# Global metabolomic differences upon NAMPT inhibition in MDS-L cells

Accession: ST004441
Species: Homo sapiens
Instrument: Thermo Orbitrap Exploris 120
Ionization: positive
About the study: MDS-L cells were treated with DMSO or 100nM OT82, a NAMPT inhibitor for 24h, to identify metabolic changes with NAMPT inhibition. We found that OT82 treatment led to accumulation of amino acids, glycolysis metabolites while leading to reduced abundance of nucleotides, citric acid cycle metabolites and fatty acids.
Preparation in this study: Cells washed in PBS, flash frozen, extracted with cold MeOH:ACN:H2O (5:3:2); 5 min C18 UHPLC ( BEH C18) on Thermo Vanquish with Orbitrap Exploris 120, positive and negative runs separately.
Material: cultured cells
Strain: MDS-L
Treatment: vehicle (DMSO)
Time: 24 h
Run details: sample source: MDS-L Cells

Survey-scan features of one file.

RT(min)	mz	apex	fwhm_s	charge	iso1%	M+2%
0.58	103.050	3.1e4	3	-	-	-
0.59	110.009	4.5e5	2	1	12	8
0.59	123.040	4.3e5	2	1	13	14
0.59	148.977	3.7e5	3	-	-	-
0.59	95.044	3.6e5	2	1	11	9
0.59	94.546	3.1e5	2	-	-	-
0.59	74.531	3.0e5	2	-	-	-
0.59	96.553	2.5e5	2	-	-	-
0.59	343.145	2.2e5	2	2	31	-
0.59	100.025	1.9e5	2	-	-	-
0.59	71.529	1.0e5	2	-	-	-
0.59	141.051	1.0e5	2	-	-	-
0.59	169.046	9.7e4	2	-	-	-
0.59	84.038	7.5e4	2	-	-	-
0.59	103.053	7.0e4	2	-	-	-
0.59	146.030	6.6e4	2	-	-	-
0.59	184.961	6.6e4	25	-	-	-
0.59	132.077	4.4e4	2	-	-	-
0.59	77.500	3.7e4	4	-	-	-
0.59	227.944	3.6e4	1	-	-	-
0.59	118.035	3.5e4	2	-	-	-
0.59	234.430	3.1e4	2	-	-	-
0.59	135.945	3.0e4	27	-	-	-
0.59	229.765	3.0e4	2	-	-	-
0.59	85.065	2.9e4	1	-	-	-
0.59	91.543	1.9e5	2	-	-	-
0.59	94.547	1.8e5	2	-	-	-
0.59	72.028	1.1e5	2	-	-	-
0.59	82.014	1.1e5	2	-	-	-
0.59	129.020	1.0e5	2	-	-	-
0.59	244.947	6.9e4	2	-	-	-
0.59	133.975	6.2e4	14	-	-	-
0.59	168.051	5.5e4	2	-	-	-
0.59	82.040	4.6e4	1	-	-	-
0.59	250.960	4.5e4	2	-	-	-
0.59	92.541	3.6e4	2	-	-	-
0.59	102.022	3.3e4	1	-	-	-
0.59	203.007	3.0e4	1	-	-	-
0.59	95.546	3.0e4	1	-	-	-
0.59	275.960	3.0e4	12	-	-	-
0.59	208.944	3.0e4	1	-	-	-
0.60	112.112	2.7e5	3	-	-	-
0.60	229.433	1.2e5	2	-	-	-
0.60	242.000	4.6e4	2	-	-	-
0.60	305.148	2.6e5	1	-	-	-
0.60	208.087	2.0e5	1	-	-	-
0.60	102.115	1.4e5	2	-	-	-
0.60	93.602	1.1e5	2	-	-	-
0.60	85.089	1.1e5	2	-	-	-
0.60	103.055	4.8e4	2	-	-	-
0.60	85.029	3.9e4	3	-	-	-
0.61	147.113	1.4e5	3	-	-	-
0.61	156.077	8.6e4	2	-	-	-
0.61	133.097	6.6e4	2	-	-	-
0.61	130.142	3.5e4	3	-	-	-
0.61	253.910	2.1e5	1	-	-	-
0.61	168.919	8.1e4	2	-	-	-
0.61	281.904	6.8e4	1	-	-	-
0.62	204.957	4.4e5	2	-	-	-
0.62	236.907	3.4e5	2	-	-	-
0.62	306.895	1.7e5	2	-	-	-
0.62	225.915	1.4e5	1	-	-	-
0.62	275.892	1.3e5	1	-	-	-
0.62	238.907	9.4e4	1	-	-	-
0.62	361.890	6.8e4	1	-	-	-
0.62	308.890	6.7e4	1	-	-	-
0.62	206.954	6.6e4	2	-	-	-
0.62	374.882	6.3e4	2	-	-	-
0.62	349.892	6.3e4	1	-	-	-
0.62	307.892	6.2e4	2	-	-	-
0.62	389.884	6.1e4	2	-	-	-
0.62	621.842	5.5e4	1	-	-	-
0.62	578.845	5.4e4	1	-	-	-
0.62	411.866	5.2e4	1	-	-	-
0.62	544.894	4.4e5	2	-	-	-
0.62	576.844	3.6e5	2	-	-	-
0.62	680.869	3.2e5	2	1	26	-
0.62	712.820	2.4e5	2	1	16	-
0.62	775.829	2.0e5	2	-	-	-
0.62	877.810	1.2e5	2	-	-	-
0.62	510.857	8.2e4	1	-	-	-
0.62	783.816	8.2e4	1	-	-	-
0.62	639.854	7.8e4	1	-	-	-
0.62	896.330	7.6e4	2	-	-	-
0.62	655.870	7.2e4	1	-	-	-
0.62	225.205	5.7e4	1	-	-	-
0.62	862.836	5.6e4	1	-	-	-
0.62	723.857	5.5e4	1	-	-	-
0.62	472.902	5.1e4	2	-	-	-
0.62	476.907	4.7e5	2	1	19	20
0.62	508.857	3.8e5	2	-	-	-
0.62	759.854	2.2e5	2	2	54	-
0.62	809.823	2.2e5	1	-	-	-
0.62	748.857	2.2e5	2	-	-	-
0.62	707.842	2.1e5	2	1	29	-
0.62	793.848	1.9e5	2	1	40	-
0.62	741.835	1.8e5	2	-	-	-
0.62	843.816	1.8e5	2	1	38	-
0.62	861.835	1.7e5	2	2	55	-
0.62	673.848	1.4e5	2	2	48	-
0.62	848.795	1.4e5	2	-	-	-
0.62	726.362	9.6e4	1	-	-	-
0.62	185.115	8.6e4	2	-	-	-
0.62	801.835	7.2e4	1	-	-	-
0.62	851.802	7.0e4	1	-	-	-
0.62	715.829	7.0e4	1	-	-	-
0.62	302.899	7.0e4	1	-	-	-
0.62	794.348	6.7e4	2	2	114	-
0.62	139.048	6.6e4	1	-	-	-
0.62	245.078	6.1e4	1	-	-	-
0.62	817.809	6.1e4	1	-	-	-
0.62	327.052	5.5e4	1	-	-	-
0.62	168.063	5.4e4	1	-	-	-
0.62	492.882	3.6e4	1	-	-	-
0.63	612.882	3.4e5	2	1	24	-
0.63	820.819	3.3e5	1	2	52	-
0.63	441.189	3.3e5	3	1	26	-
0.63	725.860	2.6e5	2	-	-	-
0.63	780.807	2.5e5	2	-	-	-
0.63	691.867	2.5e5	2	2	53	-
0.63	827.841	2.4e5	2	1	34	-
0.63	816.844	2.0e5	2	1	34	-
0.63	623.879	1.8e5	2	-	-	-
0.63	657.873	1.7e5	2	2	53	-
0.63	895.829	1.5e5	2	-	-	-
0.63	911.804	1.3e5	1	-	-	-
0.63	884.832	1.2e5	2	-	-	-
0.63	689.864	8.3e4	1	-	-	-
0.63	937.809	6.6e4	1	-	-	-
0.63	156.042	6.1e4	1	-	-	-
0.63	191.077	5.9e4	2	-	-	-
0.63	140.032	4.7e4	1	-	-	-
0.63	752.832	4.6e5	1	-	-	-
0.63	779.340	4.5e5	1	-	-	-
0.63	684.844	3.9e5	1	-	-	-
0.63	643.365	3.2e5	2	2	71	-
0.63	949.308	2.9e5	1	2	60	-
0.63	218.186	1.9e5	2	-	-	-
0.63	567.390	1.8e5	1	-	-	-
0.63	574.876	1.8e5	1	-	-	-
0.63	609.372	1.6e5	1	-	-	-
0.63	719.340	1.6e5	1	-	-	-
0.63	140.068	1.6e5	2	-	-	-
0.63	462.862	1.5e5	1	-	-	-
0.63	193.131	1.4e5	2	-	-	-
0.63	788.826	1.4e5	1	-	-	-
0.63	122.058	1.4e5	3	-	-	-
0.63	616.856	1.2e5	1	-	-	-
0.63	240.967	1.0e5	1	-	-	-
0.63	767.841	1.0e5	1	-	-	-
0.63	530.849	9.9e4	1	-	-	-
0.63	195.063	9.5e4	2	-	-	-
0.63	844.317	9.1e4	2	-	-	-
0.63	753.333	7.9e4	1	-	-	-
0.63	176.122	6.9e4	2	-	-	-
0.64	365.193	4.3e5	4	-	-	-
0.64	185.042	2.2e5	4	-	-	-
0.64	394.874	1.2e5	1	-	-	-
0.64	644.832	3.1e5	2	-	-	-
0.64	765.837	2.9e5	1	-	-	-
0.64	258.899	2.3e5	1	-	-	-
0.64	135.003	1.9e5	2	-	-	-
0.64	120.987	1.2e5	2	-	-	-
0.65	278.923	4.1e5	1	-	-	-
0.65	207.972	2.9e5	1	-	-	-
0.65	168.147	2.7e5	3	-	-	-
0.65	185.990	2.0e5	4	-	-	-
0.65	164.008	1.8e5	4	-	-	-
0.65	292.873	4.7e5	1	-	-	-
0.65	296.025	4.6e5	1	-	-	-
0.65	246.868	4.5e5	2	-	-	-
0.65	72.081	2.6e5	2	-	-	-
0.65	89.107	1.6e5	3	-	-	-
0.66	274.043	4.5e5	1	-	-	-
0.66	285.996	4.6e5	2	-	-	-
0.66	328.802	4.5e5	1	-	-	-
0.66	526.705	3.8e5	1	-	-	-
0.66	582.667	3.6e5	1	-	-	-
0.66	468.746	3.4e5	1	-	-	-
0.66	522.711	3.0e5	1	-	-	-
0.66	642.622	2.8e5	1	-	-	-
0.66	640.625	2.6e5	1	-	-	-
0.66	580.671	2.1e5	1	-	-	-
0.66	712.584	1.7e5	2	-	-	-
0.66	478.702	1.5e5	1	-	-	-
0.66	214.836	4.4e5	1	-	-	-
0.66	212.839	4.0e5	2	-	-	-
0.66	554.646	3.7e5	1	-	-	-
0.66	222.029	3.1e5	2	-	-	-
0.66	734.513	2.8e5	1	-	-	-
0.66	562.634	2.6e5	1	-	-	-
0.66	98.920	2.1e5	2	-	-	-
0.66	287.993	1.4e5	2	-	-	-
0.66	114.893	1.3e5	2	-	-	-
0.67	620.547	4.8e5	1	-	-	-
0.67	532.650	4.6e5	1	-	-	-
0.67	590.609	4.6e5	1	-	-	-
0.67	726.481	4.6e5	1	-	-	-
0.67	378.729	4.4e5	1	-	-	-
0.67	588.612	4.3e5	1	-	-	-
